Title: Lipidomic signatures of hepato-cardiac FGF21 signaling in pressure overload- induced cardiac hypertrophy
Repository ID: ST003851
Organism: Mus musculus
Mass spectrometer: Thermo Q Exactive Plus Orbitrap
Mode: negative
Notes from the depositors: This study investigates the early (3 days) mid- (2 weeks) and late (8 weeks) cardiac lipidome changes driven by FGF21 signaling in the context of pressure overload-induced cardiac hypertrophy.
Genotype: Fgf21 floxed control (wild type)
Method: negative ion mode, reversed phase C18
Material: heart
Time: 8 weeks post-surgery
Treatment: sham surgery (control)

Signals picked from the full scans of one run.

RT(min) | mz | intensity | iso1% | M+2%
0.65 | 197.8557 | 1.1e5 | - | -
0.65 | 201.1124 | 8.4e4 | - | -
0.65 | 176.9293 | 7.6e4 | - | -
0.65 | 230.9312 | 7.5e4 | - | -
0.65 | 177.8879 | 7.2e4 | - | -
0.65 | 243.9529 | 6.3e4 | - | -
0.65 | 383.0156 | 6.1e4 | - | -
0.68 | 198.8635 | 4.2e5 | - | -
0.68 | 158.0810 | 3.6e5 | - | -
0.68 | 160.8850 | 3.6e5 | - | -
0.68 | 192.9579 | 2.3e5 | - | -
0.68 | 306.9397 | 2.3e5 | - | -
0.68 | 346.0563 | 1.8e5 | - | -
0.68 | 173.0294 | 1.6e5 | - | -
0.68 | 291.9470 | 1.5e5 | - | -
0.68 | 176.8865 | 1.5e5 | - | -
0.68 | 297.8785 | 1.4e5 | - | -
0.68 | 161.9124 | 1.4e5 | - | -
0.68 | 263.9174 | 1.0e5 | - | -
0.68 | 241.0102 | 9.8e4 | - | -
0.68 | 405.0183 | 9.6e4 | - | -
0.68 | 259.0009 | 9.2e4 | - | -
0.68 | 301.8662 | 8.7e4 | - | -
0.68 | 212.9972 | 8.6e4 | - | -
0.68 | 233.9303 | 7.7e4 | - | -
0.68 | 245.8158 | 7.5e4 | - | -
0.68 | 249.8259 | 7.5e4 | - | -
0.68 | 257.0050 | 7.0e4 | - | -
0.68 | 230.9883 | 6.4e4 | - | -
0.68 | 314.8688 | 6.4e4 | - | -
0.68 | 199.8637 | 6.4e4 | - | -
0.71 | 330.8576 | 3.2e5 | - | -
0.71 | 202.8564 | 2.1e5 | - | -
0.71 | 244.9038 | 9.8e4 | - | -
0.71 | 243.1599 | 8.5e4 | - | -
0.71 | 193.0861 | 8.4e4 | - | -
0.71 | 244.8290 | 6.2e4 | - | -
0.75 | 471.0556 | 2.6e5 | - | -
0.75 | 200.8504 | 2.6e5 | - | -
0.75 | 465.0571 | 2.1e5 | - | -
